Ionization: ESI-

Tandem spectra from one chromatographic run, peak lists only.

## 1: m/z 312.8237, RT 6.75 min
TOP: m/z 126.9046
LOW: m/z 271.0514

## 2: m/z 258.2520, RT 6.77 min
TOP: m/z 258.2519
LOW: m/z 240.2408

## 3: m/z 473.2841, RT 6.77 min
TOP: m/z 473.2839
LOW: m/z 205.1606

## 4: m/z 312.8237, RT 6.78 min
TOP: m/z 126.9046
HIGH: m/z 255.2328
LOW: m/z 256.2361, 271.0516

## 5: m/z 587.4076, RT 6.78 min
TOP: m/z 288.2927, 513.3709
MID: m/z 289.2963, 514.3740
LOW: m/z 224.0694, 515.3758

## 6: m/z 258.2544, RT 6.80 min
TOP: m/z 258.2523
LOW: m/z 240.2413, 241.2437

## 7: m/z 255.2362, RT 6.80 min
TOP: m/z 255.2336
LOW: m/z 237.2225, 240.2408

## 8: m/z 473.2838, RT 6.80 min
TOP: m/z 473.2837
LOW: m/z 205.1613

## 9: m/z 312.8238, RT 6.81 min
TOP: m/z 255.2331
HIGH: m/z 126.9046
MID: m/z 256.2363

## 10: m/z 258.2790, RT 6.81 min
TOP: m/z 258.2787
HIGH: m/z 240.2406

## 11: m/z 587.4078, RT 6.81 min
TOP: m/z 288.2926, 513.3707
MID: m/z 289.2959, 514.3736
LOW: m/z 224.0690, 287.2862, 515.3760

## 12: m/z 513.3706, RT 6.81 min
TOP: m/z 288.2928
MID: m/z 258.2519, 289.2960, 513.3700
LOW: m/z 224.0707, 255.2331, 259.2548
